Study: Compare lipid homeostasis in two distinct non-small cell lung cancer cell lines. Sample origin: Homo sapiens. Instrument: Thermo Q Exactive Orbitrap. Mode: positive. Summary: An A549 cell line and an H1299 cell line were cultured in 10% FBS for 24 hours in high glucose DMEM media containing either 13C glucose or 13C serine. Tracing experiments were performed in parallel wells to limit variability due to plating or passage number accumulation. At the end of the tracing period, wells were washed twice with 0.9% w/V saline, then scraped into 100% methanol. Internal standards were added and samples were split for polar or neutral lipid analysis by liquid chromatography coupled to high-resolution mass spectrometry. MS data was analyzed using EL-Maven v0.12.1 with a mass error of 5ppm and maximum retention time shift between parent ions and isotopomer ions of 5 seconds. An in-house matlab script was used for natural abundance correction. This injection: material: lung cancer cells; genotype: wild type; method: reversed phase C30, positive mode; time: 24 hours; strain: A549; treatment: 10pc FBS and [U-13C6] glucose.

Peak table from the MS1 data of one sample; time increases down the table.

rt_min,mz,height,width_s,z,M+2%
20.83,860.732,2.4e5,6,-,-
20.83,656.582,2.4e5,8,-,-
20.83,882.734,1.9e5,6,-,-
20.84,870.694,7.9e5,12,1,-
20.84,873.704,7.3e5,12,-,-
20.84,839.781,7.0e5,11,1,81
20.84,880.657,6.5e5,37,-,-
20.84,844.677,5.9e5,12,1,-
20.84,853.654,5.6e5,15,1,-
20.84,845.712,3.1e5,9,-,-
20.84,856.719,2.6e5,6,-,-
20.84,850.698,2.6e5,15,-,-
20.84,851.701,2.4e5,19,-,-
20.84,982.862,2.3e5,23,-,-
20.84,845.800,2.1e5,14,-,-
20.86,1042.945,6.8e5,24,-,-
20.86,802.668,5.5e5,13,-,-
20.86,857.721,3.3e5,9,1,80
20.86,1339.220,2.7e5,8,-,-
20.86,1057.968,2.4e5,59,-,-
20.86,1009.968,2.3e5,37,-,-
20.87,1294.163,5.5e5,6,1,47
20.87,843.793,4.2e5,7,-,-
20.87,646.636,3.2e5,6,-,-
20.87,1202.336,2.3e5,6,-,-
20.89,896.652,9.6e5,140,1,-
20.89,837.773,9.3e5,10,1,-
20.89,852.683,4.3e5,12,1,-
20.89,847.687,3.6e5,17,1,-
20.89,1203.335,3.5e5,5,1,77
20.89,846.684,3.1e5,15,-,-
20.90,786.744,2.3e5,61,-,-
20.91,885.745,2.2e5,14,-,-
20.91,903.734,2.1e5,17,-,-
20.91,772.692,2.0e5,15,-,-
20.93,981.900,6.1e5,6,1,-
20.93,851.622,2.2e5,29,-,-
20.93,900.722,2.0e5,25,-,-
20.93,1366.210,2.0e5,8,-,-
20.94,822.675,4.3e5,16,1,-
20.97,653.646,1.9e5,5,-,-
20.99,648.628,4.9e5,4,1,-
20.99,660.670,4.3e5,5,1,80
20.99,650.637,3.9e5,5,-,-
20.99,658.662,3.2e5,5,1,-
20.99,656.656,2.6e5,5,-,-
20.99,654.649,2.5e5,5,-,-
20.99,619.620,1.9e5,9,-,-
20.99,678.680,1.9e5,4,-,-
21.00,622.632,4.5e5,7,-,-
21.00,636.629,4.4e5,7,-,-
21.00,664.682,3.5e5,5,-,-
21.00,618.618,2.7e5,7,-,-
21.00,901.726,2.1e5,30,-,-
21.00,620.625,2.0e5,4,-,-
21.01,786.638,2.6e5,9,-,-
21.01,698.664,2.4e5,5,-,-
21.04,1143.370,2.9e5,4,1,-
21.04,789.723,2.0e5,39,-,-
21.07,1142.369,2.5e5,4,-,-
21.10,663.533,5.7e5,5,1,-
21.10,341.305,5.5e5,7,-,-
21.10,1276.352,3.5e5,3,1,82
21.10,844.732,1.9e5,12,-,-
21.11,671.637,1.3e6,9,1,12
21.11,795.709,2.8e5,29,-,-
21.13,726.712,1.1e6,265,-,-
21.13,1015.918,2.2e5,11,-,-
21.16,680.674,2.8e5,11,-,-
21.16,856.678,2.3e5,9,-,-
21.16,688.699,2.0e5,7,-,-
21.17,859.685,3.7e5,15,1,-
21.17,705.722,2.5e5,9,-,-
21.17,658.651,2.4e5,5,-,-
21.17,690.706,2.3e5,4,-,-
21.17,788.723,2.0e5,9,-,-
21.19,975.943,8.6e5,8,1,30
21.19,770.750,6.2e5,8,1,-
21.19,1054.984,2.0e5,6,1,-
21.20,676.661,3.8e5,6,1,95
21.20,606.468,2.6e5,7,-,-
21.20,679.671,2.5e5,11,-,-
21.20,705.661,2.1e5,37,-,-
21.21,812.705,2.3e5,47,-,-
21.23,531.408,1.9e5,28,-,-
21.26,722.527,2.3e5,33,-,-
21.27,829.716,1.0e6,12,1,46
21.27,1218.387,1.9e5,3,-,-
21.29,678.646,2.1e5,6,-,-
21.29,1044.954,2.0e5,16,-,-
21.30,650.693,1.3e6,5,1,-
21.30,652.700,9.4e5,6,1,71
21.30,830.663,7.2e5,7,1,51
21.30,658.721,5.6e5,5,1,65
21.30,952.891,4.1e5,6,1,-
21.30,834.678,3.4e5,7,1,65
21.30,676.640,3.2e5,5,-,-
21.30,924.860,2.5e5,7,-,-
21.30,1350.373,2.5e5,4,1,-
21.30,680.746,2.2e5,6,-,-
21.30,842.706,2.0e5,6,-,-
21.31,672.719,1.1e6,5,1,72
21.31,676.733,6.2e5,5,1,80
21.31,656.713,5.2e5,5,1,-
21.31,264.268,2.4e5,5,-,-
21.31,854.705,1.9e5,9,-,-
21.33,674.634,2.5e5,5,-,-
21.33,519.406,2.4e5,73,-,-
21.34,1007.864,2.1e5,21,-,-
21.34,962.736,2.0e5,21,-,-
21.36,449.294,7.2e5,733,-,-
21.36,272.223,2.1e5,39,-,-
21.36,404.352,1.9e5,13,-,-
21.37,802.388,3.2e5,3,-,-
21.37,437.345,2.8e5,27,-,-
21.39,781.459,1.1e6,4,1,-
21.39,692.655,3.3e5,33,-,-
21.40,647.597,2.8e5,34,-,-
21.40,396.420,2.0e5,14,-,-
21.43,690.641,2.3e5,27,-,-
21.43,693.659,2.1e5,33,-,-
21.43,773.730,1.9e5,86,-,-
21.44,788.895,3.0e5,4,-,-
21.44,646.633,2.4e5,23,-,-
21.44,695.722,2.1e5,11,-,-
21.47,909.789,3.1e5,5,-,-
21.47,883.771,3.1e5,8,1,-
21.47,881.755,2.5e5,4,1,-
21.50,784.766,2.7e5,5,1,-
21.50,855.740,1.9e5,6,-,-
21.51,901.736,4.7e5,11,-,-
21.51,898.727,4.7e5,14,-,-
21.51,900.732,3.5e5,12,-,-
21.51,1425.392,2.7e5,4,1,97
21.51,760.720,2.6e5,15,-,-
21.51,734.696,2.5e5,23,-,-
21.51,662.694,2.4e5,4,-,-
21.51,664.701,2.3e5,5,-,-
21.51,660.688,2.0e5,5,-,-
21.53,652.661,2.4e5,6,-,-
21.54,668.714,2.0e5,6,-,-
21.56,885.755,2.4e5,27,-,-
21.56,297.242,2.3e5,30,-,-
21.57,853.812,5.4e5,8,1,-
21.57,898.870,5.0e5,6,1,-
21.57,903.743,4.5e5,14,1,70
21.57,902.739,3.7e5,19,-,-
21.57,907.757,2.5e5,19,-,-
21.57,492.332,2.4e5,10,-,-
21.57,643.605,2.3e5,13,-,-
21.59,1222.106,4.1e5,8,1,41
21.59,384.274,1.9e5,21,-,-
21.60,648.652,3.8e5,12,-,-
21.60,899.730,2.4e5,14,-,-
21.60,548.427,2.4e5,21,2,-
21.60,651.668,2.1e5,29,-,-
21.61,674.694,2.3e5,4,-,-
21.61,676.702,2.2e5,4,-,-
21.61,997.794,2.2e5,4,-,-
21.64,646.651,2.0e5,4,-,-
21.66,830.699,2.6e5,24,1,-
21.66,847.745,2.4e5,21,1,70
21.66,408.286,2.2e5,32,-,-
21.67,843.732,1.2e6,16,1,33
21.69,724.729,2.4e5,69,-,-
21.70,712.644,2.7e5,11,-,-
21.70,876.724,2.6e5,40,-,-
21.71,654.640,1.3e6,6,1,9
21.71,609.581,6.8e5,5,1,-
21.71,577.448,2.8e5,6,-,-
21.73,879.733,3.6e5,17,1,-
21.73,715.635,2.1e5,15,-,-
21.73,1023.943,2.1e5,5,-,-
21.76,875.721,3.0e5,24,-,-
21.76,874.717,2.2e5,31,-,-
21.79,799.783,2.4e5,4,-,-
21.79,705.661,2.2e5,57,-,-
21.79,753.722,2.1e5,7,-,-
21.80,872.711,4.6e5,20,1,-
21.80,770.750,2.0e5,6,-,-
21.82,877.727,3.7e5,26,-,-
21.82,881.740,2.2e5,31,-,-
21.82,674.505,1.9e5,19,-,-
21.83,798.781,2.9e5,8,-,-
21.84,1222.105,4.1e5,6,1,59
21.84,636.666,3.4e5,3,-,-
21.84,447.347,2.2e5,51,-,-
21.87,490.384,3.0e5,9,-,-
21.87,878.731,2.5e5,33,-,-
21.87,695.644,2.5e5,20,-,-
21.87,709.612,1.9e5,15,-,-
21.90,575.504,4.0e5,37,-,-
21.90,895.749,2.2e5,10,1,-
21.91,1548.389,7.4e5,6,1,55
21.91,858.695,2.5e5,10,-,-
21.93,903.886,6.2e5,8,1,27
21.93,672.706,2.7e5,6,-,-
21.93,1015.919,2.5e5,25,-,-
21.93,674.713,2.1e5,3,-,-
21.93,670.699,2.0e5,4,-,-
21.93,869.733,1.9e5,7,-,-
21.94,940.885,7.3e5,6,1,-
21.94,678.676,2.9e5,7,-,-
21.94,690.717,2.8e5,5,-,-
21.94,680.682,2.6e5,6,-,-
21.94,688.710,2.6e5,5,-,-
21.94,662.672,2.5e5,5,-,-
21.94,692.724,2.2e5,7,-,-
21.96,969.917,1.1e6,6,1,-
21.96,968.918,1.1e6,4,-,-
21.96,660.666,2.8e5,6,-,-
21.96,684.695,2.3e5,5,-,-
21.97,679.674,2.2e5,17,-,-
21.99,1230.168,8.8e5,6,1,46
21.99,949.870,4.2e5,17,-,-
21.99,994.928,3.9e5,11,-,-
21.99,601.519,2.5e5,12,1,-
21.99,954.896,2.4e5,9,-,-
21.99,1057.968,2.2e5,75,-,-
22.04,809.491,4.8e5,4,1,-
22.06,950.873,2.6e5,22,-,-
22.06,911.805,2.6e5,3,1,50
22.06,694.497,2.3e5,4,-,-
22.06,795.709,2.1e5,10,-,-
22.06,788.723,2.0e5,47,-,-
22.06,912.856,2.0e5,39,-,-
22.07,1593.446,7.4e5,8,1,79
22.07,1528.420,4.5e5,7,1,48
22.07,1565.413,2.0e5,8,1,-
22.09,760.720,2.0e5,12,-,-
22.10,1269.162,2.6e5,8,-,-
22.10,284.295,2.5e5,26,-,-
22.10,791.561,2.0e5,61,-,-
22.12,1596.454,2.3e5,7,-,-
22.13,1025.828,8.2e5,6,1,28
22.13,911.854,2.7e5,35,-,-
22.13,772.693,2.1e5,16,-,-
22.14,1222.106,9.0e5,6,1,46
22.14,997.946,2.1e5,4,-,-
22.14,408.311,2.0e5,75,-,-
22.16,997.797,1.1e6,6,1,-
22.16,994.786,3.9e5,5,1,-
22.16,1248.119,2.2e5,18,-,-
22.16,791.735,2.2e5,27,-,-
22.16,577.448,2.1e5,8,-,-
22.17,971.781,7.3e5,6,1,38
22.17,1249.123,3.2e5,13,-,-
22.17,881.843,2.7e5,4,-,-
22.17,606.469,2.4e5,50,-,-
22.17,467.262,2.2e5,20,-,-
22.17,969.774,2.1e5,3,-,-
22.17,654.640,2.0e5,18,-,-
22.19,436.342,7.6e5,448,-,-
22.19,977.802,3.0e5,4,1,87
22.19,980.811,2.8e5,4,1,72
22.19,646.632,2.8e5,10,-,-
22.19,847.655,2.5e5,10,-,-
22.19,1009.846,2.3e5,4,-,-
22.19,789.724,1.9e5,16,-,-
22.20,1014.914,2.5e5,19,-,-
22.20,752.559,2.0e5,3,-,-
22.23,970.889,2.9e5,26,-,-
22.23,795.717,2.2e5,8,-,-
22.23,279.159,2.0e5,80,-,-
22.24,741.580,2.1e5,6,-,-
22.26,755.742,2.0e5,27,-,-
22.26,679.576,1.9e5,33,-,-
22.30,724.726,2.1e5,22,-,-
22.30,847.654,2.1e5,7,-,-
22.32,1230.169,7.4e5,6,1,-
22.32,740.674,2.6e5,11,1,-
22.32,763.704,2.2e5,3,-,-
22.32,694.496,1.9e5,17,-,-
22.33,769.713,2.6e5,10,1,-
22.34,760.586,4.7e5,5,-,-
22.34,794.722,3.7e5,6,-,-
22.34,766.692,3.3e5,10,-,-
22.34,309.227,2.4e5,26,-,-
22.34,739.602,2.4e5,5,-,-
22.36,987.888,2.9e5,16,-,-
22.36,651.641,1.9e5,34,-,-
22.37,999.813,7.6e5,5,1,85
22.37,970.787,3.6e5,8,1,-
22.37,789.613,3.2e5,45,-,-
22.37,998.815,2.7e5,6,-,-
22.37,800.724,2.4e5,44,-,-
22.37,1028.844,2.4e5,4,-,-
22.37,732.547,2.2e5,15,-,-
22.37,773.692,2.0e5,28,-,-
22.37,905.697,2.0e5,28,-,-
22.39,973.797,6.3e5,8,1,73
22.39,792.707,4.4e5,14,1,-
22.39,820.739,3.7e5,11,1,-
22.39,947.781,2.8e5,9,-,-
22.39,944.770,2.6e5,3,1,-
22.39,434.275,2.4e5,37,-,-
22.39,788.724,1.9e5,9,-,-
22.40,972.797,2.9e5,5,-,-
22.40,795.710,2.2e5,20,-,-
22.40,777.720,2.2e5,67,-,-
22.40,962.736,2.1e5,73,-,-
22.40,797.688,1.9e5,24,-,-
22.42,421.322,2.1e5,44,-,-
22.42,801.728,1.9e5,14,-,-
22.42,490.384,1.9e5,21,-,-
22.43,782.723,3.0e5,17,-,-
22.43,818.724,2.7e5,15,1,-
22.43,341.305,2.2e5,90,-,-
22.44,741.578,2.0e5,8,-,-
22.46,846.754,2.5e5,12,-,-
22.46,372.319,2.0e5,50,-,-
22.47,921.774,5.2e5,10,-,-
22.47,976.976,3.9e5,6,1,-
22.47,695.644,2.8e5,22,-,-
22.47,715.634,2.1e5,56,-,-
22.49,924.784,1.1e6,10,-,-
22.49,922.783,6.4e5,10,-,-
22.49,952.818,6.1e5,11,-,-
22.49,1010.961,5.9e5,7,1,-
22.49,982.927,5.6e5,5,-,-
22.49,492.332,2.4e5,37,-,-
22.49,603.535,2.0e5,26,-,-
22.50,894.756,7.3e5,11,1,-
22.50,780.709,3.3e5,9,1,-
22.50,604.534,2.5e5,11,-,-
22.50,1024.975,2.0e5,6,-,-
22.52,903.790,1.1e6,8,1,-
22.52,920.771,6.5e5,12,-,-
22.52,1027.838,5.9e5,7,1,65
22.52,1025.830,3.9e5,9,1,-
22.52,885.762,3.9e5,8,-,-
22.52,881.784,2.9e5,6,-,-
22.52,883.791,2.3e5,3,-,-
22.52,1024.829,2.2e5,5,-,-
22.52,1053.856,2.1e5,4,-,-
22.52,847.752,2.0e5,18,-,-
22.53,933.825,9.4e5,9,1,74
22.53,902.787,8.2e5,7,-,-
22.53,929.812,8.0e5,7,1,92
22.53,909.810,7.9e5,8,1,69
22.53,936.840,7.3e5,6,1,59
22.53,901.784,7.3e5,7,-,-
22.53,928.811,6.4e5,9,-,-
22.53,896.767,5.4e5,9,-,-
22.53,871.749,4.5e5,6,1,-
22.53,941.856,4.2e5,11,1,48
22.53,890.782,3.8e5,8,-,-
22.53,892.788,3.8e5,7,1,58
22.53,891.784,3.6e5,5,-,-
22.53,915.834,3.5e5,5,1,45
22.53,879.777,3.5e5,4,-,-
22.53,877.771,2.9e5,4,1,-
22.53,885.674,2.8e5,3,-,-
22.53,809.741,2.2e5,15,-,-
22.53,400.254,2.1e5,74,-,-
22.54,999.813,1.0e6,5,1,60
22.54,951.814,9.8e5,12,-,-
22.54,946.786,4.1e5,8,-,-
22.54,996.804,3.9e5,5,1,41
22.54,884.759,3.2e5,7,-,-
22.54,1007.840,2.4e5,3,-,-
22.54,1009.849,2.3e5,4,-,-
22.56,949.798,8.8e5,8,1,-
22.56,886.767,4.1e5,7,1,98
22.56,974.812,3.6e5,7,-,-
22.56,959.836,2.5e5,13,-,-
22.56,1011.855,2.4e5,4,-,-
22.56,879.741,2.2e5,9,-,-
22.56,807.727,2.0e5,15,-,-
22.56,312.253,1.9e5,10,-,-
22.57,948.799,4.5e5,13,-,-
22.57,558.421,2.5e5,103,-,-
22.57,1027.960,1.9e5,8,-,-
22.57,847.656,1.9e5,14,-,-
22.59,961.843,2.3e5,5,-,-
22.59,958.834,2.3e5,5,-,-
22.59,754.691,2.2e5,9,-,-
22.60,390.068,2.2e5,21,-,-
22.61,327.078,2.0e5,17,-,-
22.61,788.723,1.9e5,10,-,-
22.63,1310.213,2.7e5,7,-,-
22.64,808.738,3.9e5,16,-,-
22.64,577.949,2.1e5,6,-,-
22.66,1230.167,7.5e5,8,1,52
22.66,903.751,2.9e5,15,1,-
22.66,987.888,2.5e5,8,-,-
22.67,900.741,3.7e5,18,-,-
22.67,834.754,2.7e5,9,-,-
22.67,722.527,2.2e5,15,-,-
22.67,715.599,2.0e5,57,-,-
22.67,293.175,1.9e5,9,-,-
22.69,905.757,3.7e5,15,-,-
22.69,902.748,2.7e5,10,-,-
22.71,806.724,3.8e5,15,-,-
22.71,695.643,2.3e5,13,-,-
22.71,368.388,2.2e5,9,-,-
22.71,760.720,2.0e5,4,-,-
22.71,910.776,1.9e5,9,-,-
22.73,382.316,3.4e5,39,-,-
22.73,883.800,2.3e5,9,-,-
